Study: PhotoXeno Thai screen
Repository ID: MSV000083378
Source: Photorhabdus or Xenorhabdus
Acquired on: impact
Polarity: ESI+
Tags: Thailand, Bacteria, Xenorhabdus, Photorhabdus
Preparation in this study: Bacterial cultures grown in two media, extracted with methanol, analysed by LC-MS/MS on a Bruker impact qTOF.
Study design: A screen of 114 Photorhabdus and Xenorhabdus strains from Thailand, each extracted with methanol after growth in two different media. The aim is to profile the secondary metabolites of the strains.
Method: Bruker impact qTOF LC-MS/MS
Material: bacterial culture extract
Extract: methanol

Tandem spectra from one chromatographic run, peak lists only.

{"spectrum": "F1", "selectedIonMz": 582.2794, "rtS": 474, "peakList": [[345.1843, 100], [279.1370, 87], [262.1110, 75], [133.0853, 57], [304.1543, 56], [102.0664, 43], [124.0796, 38], [582.2833, 37], [216.1050, 36], [215.1209, 36], [130.0854, 28], [177.1119, 20], [299.1779, 19], [168.1029, 17], [346.1871, 16], [129.0688, 16], [192.1021, 13], [146.0944, 13], [210.1135, 12], [263.1139, 12], [166.0894, 11], [144.0759, 11], [305.1580, 10], [175.0754, 9], [157.0651, 9], [140.1064, 8], [280.1395, 8], [373.1799, 8], [244.0995, 8], [188.1038, 7], [375.1758, 7], [105.0354, 7], [100.1102, 6], [103.0201, 6], [198.0946, 6], [214.1078, 6]]}

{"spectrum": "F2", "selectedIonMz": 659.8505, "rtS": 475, "peakList": [[133.0851, 100], [124.0797, 53], [177.1123, 52], [102.0664, 51], [146.0932, 34], [155.0980, 25], [166.0901, 20], [117.0899, 19], [168.1069, 19], [221.1383, 18], [342.2020, 17], [199.1249, 16], [343.1986, 15], [188.1027, 14], [144.0760, 14], [210.1152, 11], [329.1821, 10], [455.2857, 10], [225.1232, 9], [190.1200, 8], [243.1359, 8], [131.0690, 8], [254.1428, 8], [356.2176, 8], [265.1647, 7], [232.1290, 6], [328.1863, 6], [201.1218, 6], [175.0957, 6], [659.8542, 5], [134.0882, 5], [212.1328, 5], [314.2064, 5], [442.2688, 5], [178.1150, 5], [187.1087, 4]]}

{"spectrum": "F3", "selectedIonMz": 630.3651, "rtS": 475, "peakList": [[133.0853, 100], [102.0662, 67], [124.0797, 66], [177.1119, 48], [146.0931, 47], [155.0983, 29], [221.1383, 23], [168.1065, 21], [199.1252, 15], [144.0760, 14], [166.0899, 13], [117.0901, 12], [188.1029, 9], [190.1197, 8], [265.1640, 7], [210.1155, 7], [243.1518, 6], [131.0692, 6], [232.1295, 6], [115.0742, 5], [134.0892, 5], [111.0711, 5], [175.0967, 5], [113.0587, 4], [178.1147, 4], [300.1557, 4], [212.1340, 4], [159.1015, 4], [309.1909, 3], [254.1427, 3], [272.1604, 3], [253.1550, 3], [370.2339, 2], [353.2167, 2], [149.0849, 2], [271.1655, 2]]}

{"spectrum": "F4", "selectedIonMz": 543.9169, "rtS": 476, "peakList": [[133.0851, 100], [100.1107, 91], [102.0662, 65], [124.0797, 64], [156.1015, 52], [177.1124, 47], [368.2907, 43], [146.0930, 37], [354.2755, 36], [128.1065, 25], [155.0987, 24], [241.1903, 17], [166.0909, 17], [168.1064, 15], [509.4039, 14], [144.0766, 14], [382.3068, 13], [221.1378, 13], [188.1028, 12], [355.2782, 10], [199.1257, 10], [283.2018, 10], [369.2949, 10], [543.9217, 10], [117.0904, 10], [225.1701, 9], [224.1657, 8], [131.0698, 7], [255.2070, 7], [199.1813, 6], [190.1193, 6], [495.3925, 6], [111.0716, 6], [227.1765, 6], [101.1146, 6], [115.0737, 5]]}

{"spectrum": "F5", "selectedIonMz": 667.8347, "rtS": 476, "peakList": [[133.0853, 100], [102.0664, 70], [124.0798, 56], [177.1121, 40], [146.0929, 38], [144.0767, 18], [166.0903, 15], [117.0902, 15], [225.1230, 12], [168.1064, 12], [342.2029, 11], [155.0978, 11], [188.1034, 9], [221.1382, 9], [343.1996, 8], [201.1231, 7], [199.1250, 7], [187.1074, 6], [113.0581, 6], [329.1821, 6], [243.1344, 6], [131.0694, 6], [210.1159, 5], [115.0747, 5], [356.2188, 5], [226.1251, 4], [232.1293, 4], [134.0887, 4], [667.8363, 4], [154.0858, 4], [212.1359, 4], [314.2072, 4], [190.1211, 4], [254.1444, 3], [344.2028, 3], [455.2841, 3]]}

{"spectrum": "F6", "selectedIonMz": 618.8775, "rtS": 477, "peakList": [[133.0851, 100], [102.0662, 65], [124.0800, 62], [177.1120, 51], [146.0932, 37], [618.8817, 23], [155.0988, 20], [166.0896, 18], [144.0763, 18], [188.1025, 16], [221.1391, 13], [199.1250, 13], [117.0896, 12], [168.1065, 12], [210.1155, 11], [190.1192, 10], [232.1292, 10], [614.4820, 9], [131.0690, 9], [615.4871, 9], [173.0920, 7], [272.1612, 7], [265.1648, 6], [134.0881, 5], [145.0968, 5], [275.2083, 5], [243.1521, 5], [113.0578, 4], [254.1431, 4], [342.2034, 4], [175.0948, 4], [215.1371, 4], [604.8801, 4], [235.7954, 3], [193.1112, 3], [329.1808, 3]]}

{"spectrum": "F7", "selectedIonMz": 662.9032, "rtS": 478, "peakList": [[133.0851, 100], [124.0798, 59], [342.2027, 59], [102.0663, 56], [177.1121, 55], [146.0933, 43], [455.2856, 41], [343.2002, 26], [243.1338, 25], [155.0984, 25], [225.1231, 25], [329.1826, 24], [221.1385, 23], [168.1070, 19], [314.2067, 19], [144.0758, 17], [117.0901, 16], [199.1248, 16], [456.2882, 13], [568.3698, 13], [201.1239, 13], [188.1024, 13], [166.0895, 13], [187.1073, 12], [442.2652, 12], [356.2175, 9], [265.1644, 9], [190.1193, 9], [210.1162, 8], [131.0697, 8], [469.3015, 8], [656.3956, 7], [232.1299, 7], [134.0879, 6], [662.9086, 6], [577.3641, 6]]}

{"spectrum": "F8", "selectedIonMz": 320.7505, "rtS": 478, "peakList": [[129.1016, 100], [275.2070, 50], [320.7550, 47], [95.0841, 25], [311.7487, 23], [130.0859, 21], [147.1127, 18], [257.1961, 14], [258.1801, 13], [109.1000, 11], [129.0686, 9], [101.1064, 8], [276.2106, 7], [312.2505, 7], [242.1891, 6], [217.1947, 5], [150.0580, 5], [107.0844, 5], [195.1507, 5], [97.1000, 5], [119.0836, 4], [123.1162, 4], [135.1176, 4], [130.1049, 4], [148.1164, 4], [133.0300, 4], [162.9727, 4], [121.1013, 4], [102.0885, 3], [104.0526, 3], [137.1332, 3], [186.1363, 3], [245.0772, 3], [96.0866, 3], [304.1538, 3], [105.0686, 3]]}

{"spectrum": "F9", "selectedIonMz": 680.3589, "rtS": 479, "peakList": [[215.1386, 100], [133.0853, 83], [102.0663, 67], [124.0799, 39], [301.1548, 37], [146.0932, 34], [120.0797, 29], [177.1116, 27], [319.1656, 23], [218.1178, 21], [190.1229, 16], [216.1426, 13], [155.0982, 12], [117.0900, 12], [144.0762, 12], [448.2233, 11], [166.0898, 11], [187.1070, 9], [463.2553, 9], [329.1808, 9], [253.1554, 9], [188.1038, 8], [134.0880, 8], [221.1335, 7], [370.2348, 7], [466.2340, 7], [168.1073, 6], [302.1562, 6], [111.0716, 6], [320.1684, 5], [219.1191, 5], [169.1334, 5], [131.0690, 5], [210.1156, 4], [420.2289, 4], [121.0830, 4]]}

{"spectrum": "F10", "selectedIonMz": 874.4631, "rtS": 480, "peakList": [[657.3962, 100], [810.4721, 77], [639.3861, 59], [237.1233, 55], [384.1915, 52], [120.0797, 46], [356.1970, 39], [658.3990, 37], [301.1215, 36], [811.4743, 35], [427.2915, 34], [310.2118, 31], [169.1333, 30], [197.1284, 25], [640.3877, 24], [402.2027, 21], [448.1899, 18], [154.0854, 18], [183.1490, 16], [409.2814, 14], [385.1953, 14], [874.4690, 13], [711.4039, 13], [211.1444, 13], [255.1334, 12], [782.4779, 11], [231.1705, 11], [354.2032, 10], [501.2697, 9], [812.4754, 9], [598.3222, 9], [126.0904, 8], [558.3274, 8], [629.4019, 8], [357.2002, 8], [319.1316, 8]]}

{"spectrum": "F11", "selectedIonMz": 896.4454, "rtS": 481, "peakList": [[832.4535, 100], [833.4561, 47], [896.4493, 34], [834.4595, 8], [456.7155, 4], [733.3892, 3]]}

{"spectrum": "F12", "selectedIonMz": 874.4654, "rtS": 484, "peakList": [[810.4717, 100], [657.3951, 84], [120.0798, 58], [639.3861, 54], [384.1916, 51], [237.1233, 43], [643.3804, 41], [811.4747, 41], [169.1335, 41], [658.3987, 39], [301.1218, 37], [356.1966, 34], [197.1284, 34], [427.2916, 31], [296.1970, 28], [251.1393, 25], [640.3889, 23], [625.3705, 22], [398.2076, 22], [310.2124, 19], [448.1900, 18], [874.4661, 17], [183.1490, 17], [402.2024, 16], [711.4043, 16], [211.1436, 15], [315.1372, 15], [409.2807, 14], [370.2125, 13], [413.2755, 13], [782.4786, 13], [154.0859, 13], [644.3845, 13], [217.1544, 12], [385.1949, 11], [544.3126, 11]]}

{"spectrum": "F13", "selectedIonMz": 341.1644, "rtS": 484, "peakList": [[341.1678, 100], [319.1549, 26], [319.6566, 8], [137.0235, 4], [325.2850, 4], [332.1637, 4], [105.0687, 3], [236.2367, 2], [148.1119, 2], [205.1328, 2], [320.1580, 2], [295.1262, 1], [122.0951, 1], [310.1497, 1], [254.2475, 1], [317.1403, 1], [321.1535, 1], [332.6663, 1], [305.1569, 1], [307.2765, 1], [95.0837, 1], [326.2883, 1], [237.2418, 1], [192.0641, 1], [312.1603, 1], [129.1021, 1], [134.0670, 1], [265.1209, 1], [101.0697, 1], [218.1087, 1], [215.0918, 1], [120.0789, 1], [232.1174, 1], [114.0906, 1], [256.1176, 1], [238.2537, 1]]}

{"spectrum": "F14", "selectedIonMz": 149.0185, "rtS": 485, "peakList": [[103.0527, 100], [121.0285, 71], [105.0683, 27], [97.9816, 18], [101.0120, 17], [118.0651, 17], [99.9625, 16], [107.0695, 14], [117.9626, 14], [111.0447, 13], [141.0228, 13], [108.9656, 13], [131.0600, 12], [118.0177, 12], [105.0567, 10], [110.0091, 10], [117.0546, 10], [122.0329, 9], [135.1041, 9], [122.0446, 8], [134.0608, 8], [137.1296, 8], [133.0745, 7], [107.9950, 7], [117.9090, 7], [132.0998, 6], [131.0866, 6], [145.0832, 6], [95.0472, 5], [104.0479, 5]]}

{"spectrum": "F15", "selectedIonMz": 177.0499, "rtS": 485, "peakList": [[149.0228, 100], [130.0640, 77], [131.0716, 62], [121.0301, 52], [159.0675, 33], [116.0529, 27], [144.0438, 26], [117.0556, 24], [103.0517, 23], [106.0646, 19], [105.0445, 16], [115.0531, 15], [128.0596, 15], [157.0652, 13], [101.0011, 13], [174.0931, 13], [146.0937, 12], [104.0662, 12], [155.0664, 12], [105.0695, 11], [122.0904, 11], [117.0180, 11], [174.1141, 11], [100.9775, 10], [148.1006, 10], [175.0951, 10], [116.9746, 9], [133.0036, 9], [155.1222, 9], [122.0428, 9], [150.1292, 9], [102.0052, 9], [135.1031, 9], [141.0660, 9], [145.0878, 9], [128.9386, 8]]}

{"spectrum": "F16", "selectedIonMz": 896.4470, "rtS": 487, "peakList": [[832.4532, 100], [833.4565, 42], [896.4488, 42], [834.4587, 12], [133.0860, 10], [102.0665, 6], [177.1124, 5], [124.0799, 4], [117.0897, 4], [835.4647, 3], [146.0934, 3], [144.0755, 3], [719.3769, 3], [166.0909, 2], [115.0752, 2]]}

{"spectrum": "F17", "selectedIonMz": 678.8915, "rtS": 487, "peakList": [[133.0850, 100], [124.0800, 61], [177.1121, 60], [102.0663, 58], [146.0932, 38], [674.8467, 28], [221.1383, 22], [155.0984, 21], [675.3475, 20], [370.2341, 18], [675.8482, 17], [144.0760, 17], [168.1069, 17], [117.0896, 16], [190.1202, 14], [199.1250, 14], [166.0896, 14], [329.1814, 13], [188.1034, 10], [131.0690, 9], [243.1506, 8], [342.2392, 8], [113.0586, 7], [232.1297, 7], [265.1642, 6], [175.0958, 6], [187.1075, 6], [501.2728, 5], [212.1326, 5], [210.1153, 5], [178.1154, 5], [253.1538, 4], [115.0739, 4], [99.0791, 4], [134.0881, 4], [356.2179, 4]]}

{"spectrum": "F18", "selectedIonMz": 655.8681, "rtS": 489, "peakList": [[342.2020, 100], [225.1233, 72], [243.1337, 49], [314.2069, 38], [473.2430, 28], [133.0851, 23], [343.2058, 20], [102.0662, 17], [570.3287, 17], [124.0798, 15], [143.1172, 14], [172.0966, 13], [329.1827, 13], [177.1119, 12], [570.8306, 11], [655.8741, 10], [154.0854, 9], [226.1266, 9], [146.0932, 9], [144.1016, 7], [474.2451, 6], [187.1074, 6], [315.2100, 6], [646.8682, 6], [171.1126, 6], [428.2500, 6], [244.1371, 6], [155.0985, 6], [534.8110, 5], [221.1390, 5], [485.2760, 5], [571.3313, 5], [117.0896, 4], [647.3719, 4], [168.1066, 4], [586.3268, 4]]}

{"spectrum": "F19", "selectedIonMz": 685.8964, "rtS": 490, "peakList": [[133.0855, 100], [370.2341, 90], [329.1823, 77], [384.2494, 70], [124.0794, 64], [177.1122, 53], [253.1539, 51], [343.1971, 46], [267.1701, 44], [146.0926, 41], [102.0665, 39], [187.1077, 38], [271.1650, 36], [501.2752, 35], [342.2388, 30], [285.1797, 27], [515.2902, 26], [155.0984, 25], [201.1235, 23], [221.1393, 22], [442.2650, 21], [143.1176, 19], [199.1257, 19], [356.2548, 17], [682.8331, 17], [117.0908, 17], [428.2491, 17], [683.8342, 16], [144.0760, 15], [188.1045, 15], [371.2361, 15], [385.2516, 14], [685.8994, 14], [656.3946, 14], [168.1066, 14], [614.3564, 14]]}

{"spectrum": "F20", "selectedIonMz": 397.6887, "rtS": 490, "peakList": [[397.6924, 100], [341.1508, 21], [130.0647, 11], [129.1011, 8], [318.1463, 7], [100.1107, 7], [341.6543, 6], [388.6862, 6], [319.1383, 6], [375.6810, 4], [332.1468, 3], [296.1338, 3], [349.1198, 3], [284.1176, 3], [340.6595, 3], [342.1490, 3], [390.9661, 3], [368.2870, 3], [230.0848, 2], [327.6505, 2], [253.0960, 2], [327.1562, 2], [126.0530, 2], [271.1115, 2], [95.0848, 2], [131.0679, 2], [328.7920, 2], [389.1902, 2], [391.9618, 2], [156.1013, 2], [327.6833, 2], [305.1394, 2]]}

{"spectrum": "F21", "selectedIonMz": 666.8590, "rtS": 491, "peakList": [[133.0853, 100], [124.0796, 52], [177.1121, 48], [146.0932, 42], [102.0664, 41], [356.2175, 29], [155.0985, 21], [329.1815, 21], [168.1072, 21], [166.0899, 18], [221.1392, 16], [188.1030, 15], [469.3014, 14], [144.0766, 14], [117.0898, 13], [666.8618, 12], [225.1227, 11], [199.1253, 11], [232.1292, 10], [187.1069, 9], [190.1203, 9], [342.2036, 9], [328.2229, 8], [134.0878, 8], [210.1167, 8], [131.0691, 7], [357.2214, 6], [243.1361, 6], [582.3851, 6], [428.2505, 6], [99.0794, 6], [265.1644, 6], [254.1431, 6], [642.3810, 6], [581.3206, 6], [243.1493, 5]]}

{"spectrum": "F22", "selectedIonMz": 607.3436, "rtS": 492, "peakList": [[133.0852, 100], [102.0664, 73], [124.0797, 71], [146.0929, 36], [177.1124, 35], [100.1107, 22], [144.0762, 18], [166.0896, 15], [155.0981, 13], [117.0895, 11], [188.1026, 9], [221.1380, 7], [168.1057, 7], [111.0721, 7], [368.2899, 7], [131.0695, 7], [134.0883, 7], [199.1255, 6], [241.1898, 6], [113.0583, 5], [224.1646, 5], [156.1002, 5], [190.1200, 4], [175.0958, 4], [128.1062, 4], [115.0740, 3], [495.3926, 3], [254.1424, 3], [213.1959, 3], [159.1012, 3], [354.2733, 3], [232.1288, 3], [225.1241, 3], [210.1158, 3], [199.0943, 3], [201.1105, 2]]}

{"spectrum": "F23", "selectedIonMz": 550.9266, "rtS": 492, "peakList": [[133.0856, 100], [102.0663, 92], [100.1108, 83], [124.0799, 77], [177.1123, 36], [146.0928, 34], [144.0762, 24], [128.1067, 22], [156.1018, 16], [368.2912, 16], [155.0985, 14], [117.0903, 11], [131.0692, 10], [166.0900, 9], [221.1382, 7], [134.0883, 7], [241.1915, 7], [168.1065, 6], [111.0716, 6], [369.2952, 6], [224.1655, 5], [213.1961, 5], [129.1016, 5], [232.1289, 4], [101.1148, 4], [99.0800, 4], [113.0584, 4], [495.3917, 3], [188.1033, 3], [258.1459, 3], [254.1414, 3], [159.0926, 3], [175.0951, 3], [174.0927, 3], [178.1155, 3], [129.0686, 3]]}

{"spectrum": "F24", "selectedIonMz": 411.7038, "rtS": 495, "peakList": [[411.7077, 100], [362.1729, 72], [362.6750, 32], [339.1704, 22], [339.6711, 12], [363.1768, 11], [313.1425, 7], [303.1422, 5], [299.1414, 3], [353.1694, 3], [341.1689, 3], [340.1744, 2], [404.7150, 2], [100.1101, 2], [290.1390, 2], [361.6837, 2], [312.1495, 2], [402.7032, 2], [363.6745, 2], [388.7051, 2], [330.1670, 2], [364.1714, 1], [132.0651, 1]]}

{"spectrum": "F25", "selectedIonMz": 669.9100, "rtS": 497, "peakList": [[133.0852, 100], [102.0662, 58], [124.0796, 57], [370.2332, 56], [329.1820, 51], [177.1120, 47], [253.1544, 36], [146.0933, 31], [483.3175, 30], [271.1655, 24], [144.0764, 23], [187.1077, 23], [155.0985, 22], [117.0901, 22], [168.1069, 19], [166.0897, 19], [221.1387, 17], [371.2359, 15], [342.2385, 15], [428.2505, 15], [199.1253, 14], [188.1032, 13], [99.0791, 12], [484.3204, 11], [596.4000, 10], [210.1163, 10], [190.1193, 9], [143.1172, 9], [265.1648, 9], [642.3812, 9], [570.3544, 8], [330.1849, 8], [342.2018, 8], [232.1297, 7], [343.1991, 7], [298.1743, 6]]}

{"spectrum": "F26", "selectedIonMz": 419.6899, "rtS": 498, "peakList": [[347.1561, 100], [298.1242, 42], [348.1559, 36], [149.0227, 33], [347.6581, 33], [114.0904, 29], [248.0870, 28], [100.1112, 22], [348.6571, 22], [200.0626, 12], [234.0921, 12], [197.1288, 12], [419.6953, 10], [126.0901, 10], [349.1568, 9], [398.1136, 9], [350.1485, 9], [396.6866, 9], [236.0899, 9], [257.0933, 9], [299.1267, 9], [250.0872, 8], [201.0665, 8], [289.1148, 8], [128.1059, 7], [400.1238, 7], [142.0848, 7], [300.1248, 6], [262.0967, 6], [239.0811, 6], [356.1483, 6], [288.1149, 6], [346.6525, 6], [157.0628, 6], [120.0788, 5], [101.1140, 5]]}

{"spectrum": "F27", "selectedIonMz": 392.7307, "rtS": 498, "peakList": [[120.0798, 100], [114.0903, 51], [225.1232, 40], [169.1332, 20], [217.1546, 13], [142.0854, 12], [197.1277, 10], [121.0834, 8], [302.1860, 8], [171.1496, 7], [231.1132, 6], [183.1131, 6], [199.1445, 6], [372.1914, 6], [344.1992, 5], [126.1270, 5], [221.1295, 5], [203.1173, 5], [174.1276, 5], [254.1863, 4], [155.1179, 4], [330.1811, 4], [243.1351, 4], [138.0904, 4], [170.1357, 3], [115.0931, 3], [226.1282, 3], [390.2035, 3], [103.0529, 3], [186.0906, 3], [158.0981, 3], [272.1975, 3], [249.1225, 2], [342.2013, 2], [245.1298, 2], [109.1001, 2]]}

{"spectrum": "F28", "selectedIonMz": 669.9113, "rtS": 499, "peakList": [[133.0852, 100], [370.2336, 58], [177.1120, 57], [329.1820, 51], [124.0796, 50], [102.0662, 41], [483.3170, 36], [253.1546, 33], [146.0932, 32], [271.1655, 26], [187.1077, 25], [155.0986, 24], [221.1386, 22], [166.0901, 20], [144.0764, 18], [342.2390, 18], [168.1072, 17], [596.4012, 16], [188.1036, 15], [428.2502, 14], [117.0902, 14], [210.1162, 12], [199.1256, 12], [484.3215, 11], [371.2360, 11], [642.3802, 10], [669.9160, 10], [131.0697, 9], [265.1647, 8], [570.3575, 8], [254.1454, 7], [330.1859, 7], [99.0790, 7], [298.1742, 7], [243.1514, 7], [190.1200, 6]]}

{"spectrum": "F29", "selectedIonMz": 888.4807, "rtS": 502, "peakList": [[824.4879, 100], [671.4124, 94], [120.0797, 62], [237.1233, 55], [384.1916, 54], [825.4908, 51], [310.2120, 47], [657.3953, 45], [653.4018, 43], [672.4141, 40], [301.1213, 37], [169.1333, 32], [183.1488, 32], [251.1393, 31], [197.1275, 28], [639.3864, 27], [398.2071, 26], [441.3069, 26], [356.1974, 25], [133.0852, 23], [315.1379, 22], [654.4037, 21], [658.3969, 20], [888.4848, 20], [211.1443, 19], [402.2032, 19], [427.2915, 19], [711.4067, 18], [448.1896, 17], [370.2125, 17], [540.3171, 16], [154.0854, 15], [558.3298, 15], [385.1943, 15], [826.4963, 15], [640.3900, 14]]}

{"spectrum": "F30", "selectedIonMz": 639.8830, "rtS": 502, "peakList": [[133.0853, 100], [124.0799, 59], [102.0662, 53], [177.1121, 53], [146.0930, 41], [155.0985, 22], [144.0760, 21], [221.1386, 19], [166.0899, 17], [168.1068, 17], [328.1868, 16], [117.0899, 14], [188.1032, 14], [199.1249, 14], [190.1196, 10], [232.1299, 9], [99.0786, 9], [131.0695, 8], [441.2694, 8], [210.1167, 7], [265.1649, 7], [300.1910, 6], [243.1505, 6], [254.1422, 6], [134.0891, 5], [129.1013, 5], [554.3463, 5], [113.0588, 4], [157.1226, 4], [115.0740, 4], [329.1843, 4], [211.1084, 4], [276.1560, 4], [175.0966, 4], [221.1185, 4], [111.0715, 4]]}

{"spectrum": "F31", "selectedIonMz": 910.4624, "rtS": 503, "peakList": [[846.4681, 100], [847.4710, 47], [910.4648, 33], [848.4739, 13], [133.0858, 5], [124.0791, 2], [733.3888, 2]]}

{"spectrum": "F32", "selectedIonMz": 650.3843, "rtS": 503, "peakList": [[133.0853, 100], [124.0798, 56], [102.0663, 56], [177.1121, 52], [146.0933, 38], [155.0985, 23], [144.0760, 20], [168.1070, 19], [221.1380, 19], [166.0898, 18], [117.0901, 16], [188.1030, 13], [199.1251, 13], [99.0791, 10], [131.0697, 9], [190.1200, 9], [210.1158, 9], [265.1639, 7], [243.1518, 7], [254.1429, 7], [232.1294, 6], [134.0887, 6], [175.0968, 6], [212.1324, 5], [115.0741, 5], [157.1219, 4], [193.1110, 4], [111.0717, 4], [113.0597, 3], [235.7927, 3], [178.1131, 3], [309.1902, 3], [207.7865, 3], [276.1548, 3], [279.8190, 3], [287.1763, 3]]}

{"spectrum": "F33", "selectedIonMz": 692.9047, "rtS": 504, "peakList": [[133.0852, 100], [124.0798, 55], [177.1119, 53], [102.0663, 50], [384.2492, 43], [146.0930, 37], [343.1978, 35], [267.1703, 24], [155.0986, 24], [144.0764, 23], [117.0899, 22], [166.0900, 21], [370.2338, 20], [221.1386, 19], [201.1232, 18], [515.2897, 16], [199.1259, 16], [168.1066, 16], [253.1544, 15], [188.1031, 13], [210.1161, 13], [285.1802, 13], [329.1825, 13], [190.1204, 11], [501.2740, 11], [99.0788, 10], [356.2538, 10], [692.9059, 10], [271.1652, 10], [385.2512, 9], [232.1295, 9], [442.2658, 9], [187.1064, 8], [131.0688, 7], [656.3965, 7], [344.2000, 7]]}

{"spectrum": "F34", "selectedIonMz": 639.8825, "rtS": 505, "peakList": [[133.0853, 100], [328.1868, 96], [124.0798, 57], [102.0662, 55], [441.2708, 48], [177.1120, 46], [146.0931, 42], [300.1919, 41], [329.1866, 31], [129.1014, 27], [211.1082, 24], [221.1381, 23], [554.3453, 23], [155.0988, 21], [172.0967, 20], [144.0762, 17], [199.1252, 16], [168.1068, 16], [117.0897, 15], [166.0898, 15], [229.1185, 14], [188.1037, 13], [554.8436, 12], [190.1196, 12], [442.2731, 12], [639.8856, 11], [144.1012, 11], [630.8823, 11], [154.0856, 10], [232.1292, 9], [428.2502, 8], [187.1074, 8], [131.0700, 8], [99.0791, 8], [210.1161, 7], [301.1954, 7]]}

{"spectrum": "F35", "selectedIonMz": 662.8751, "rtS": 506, "peakList": [[133.0852, 100], [177.1126, 50], [124.0797, 48], [102.0662, 44], [658.8606, 39], [146.0931, 34], [659.3615, 31], [155.0984, 24], [225.1232, 21], [221.1382, 20], [356.2182, 20], [166.0901, 17], [370.2333, 15], [659.8630, 15], [168.1065, 15], [199.1253, 15], [117.0905, 14], [662.8744, 14], [342.2025, 14], [253.1545, 14], [243.1348, 14], [144.0757, 13], [188.1032, 12], [190.1208, 9], [329.1813, 9], [328.2231, 8], [314.2073, 8], [271.1653, 8], [232.1293, 8], [301.1539, 8], [210.1156, 7], [99.0793, 7], [215.1385, 7], [265.1638, 7], [131.0689, 6], [487.2588, 6]]}

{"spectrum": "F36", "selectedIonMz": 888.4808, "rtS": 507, "peakList": [[657.3950, 100], [824.4896, 100], [120.0795, 76], [251.1387, 75], [398.2056, 72], [639.3851, 71], [169.1328, 65], [133.0852, 57], [197.1285, 54], [825.4904, 53], [301.1552, 47], [427.2920, 37], [315.1351, 36], [658.3981, 35], [296.1962, 34], [310.2119, 34], [370.2110, 30], [102.0661, 30], [653.4030, 30], [177.1119, 29], [211.1441, 28], [671.4094, 28], [416.2188, 26], [441.3049, 26], [384.1928, 26], [640.3898, 26], [168.1028, 25], [888.4893, 25], [183.1494, 24], [231.1696, 24], [672.4142, 24], [409.2807, 24], [796.4920, 23], [344.1974, 21], [124.0805, 20], [462.2064, 19]]}

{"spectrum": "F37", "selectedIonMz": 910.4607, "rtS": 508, "peakList": [[846.4670, 100], [847.4710, 44], [910.4641, 44], [133.0851, 19], [848.4740, 14], [177.1124, 13], [102.0659, 7], [117.0900, 6], [146.0935, 6], [155.0986, 6], [144.0769, 6], [124.0789, 6], [221.1387, 5], [169.1335, 5], [166.0903, 4], [370.2331, 4], [134.0892, 4], [232.1304, 4], [319.1656, 4], [849.4823, 4], [120.0797, 4], [659.3612, 4], [846.6418, 4], [129.1008, 4], [131.0678, 3], [199.1192, 3], [680.3798, 3], [445.2572, 3], [175.1313, 3], [847.6267, 3], [353.1907, 3], [310.2768, 3], [178.1131, 3], [846.6017, 3], [157.1216, 3], [215.1355, 3]]}

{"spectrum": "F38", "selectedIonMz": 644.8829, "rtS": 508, "peakList": [[133.0851, 100], [102.0660, 77], [124.0797, 59], [177.1125, 34], [146.0936, 30], [166.0895, 20], [155.0981, 20], [117.0902, 16], [129.1014, 15], [144.0766, 15], [328.1871, 14], [221.1373, 12], [188.1033, 11], [329.1872, 11], [168.1074, 11], [300.1925, 10], [154.0855, 8], [187.1076, 7], [143.0810, 6], [211.1082, 6], [210.1154, 6], [232.1286, 6], [113.0588, 6], [131.0694, 6], [99.0793, 6], [115.0750, 5], [175.0972, 5], [229.1181, 5], [111.0715, 5], [199.1237, 5], [172.0972, 5], [190.1202, 4], [267.1696, 4], [253.1530, 4], [258.1435, 4], [643.3774, 4]]}

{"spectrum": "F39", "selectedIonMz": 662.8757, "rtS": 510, "peakList": [[356.2178, 100], [133.0851, 53], [328.2231, 43], [239.1392, 36], [129.1013, 32], [200.1279, 32], [177.1122, 30], [487.2579, 27], [342.2024, 26], [124.0795, 26], [329.1824, 24], [102.0663, 23], [172.1331, 22], [563.3210, 21], [225.1229, 19], [357.2206, 18], [662.8802, 17], [257.1494, 16], [146.0931, 15], [563.8238, 15], [221.1384, 13], [243.1338, 13], [144.0761, 13], [117.0900, 12], [166.0898, 12], [104.0513, 11], [182.1176, 11], [187.1073, 11], [314.2073, 11], [428.2508, 10], [168.1062, 10], [155.0986, 10], [653.8785, 10], [188.1035, 9], [329.2262, 9], [654.3768, 8]]}

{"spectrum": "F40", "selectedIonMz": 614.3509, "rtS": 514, "peakList": [[133.0853, 100], [124.0797, 58], [102.0663, 58], [177.1122, 52], [146.0930, 41], [155.0985, 23], [221.1384, 19], [168.1068, 19], [144.0762, 17], [117.0899, 14], [199.1251, 13], [188.1033, 13], [166.0903, 12], [99.0792, 9], [190.1197, 8], [210.1159, 8], [131.0697, 7], [243.1508, 6], [157.1219, 6], [265.1645, 6], [232.1296, 5], [115.0746, 5], [129.1013, 5], [175.0964, 5], [111.0718, 5], [134.0884, 5], [113.0589, 4], [212.1332, 4], [254.1424, 4], [309.1910, 3], [178.1147, 3], [612.4136, 3], [235.7935, 3], [193.1115, 2], [219.1242, 2], [100.1103, 2]]}
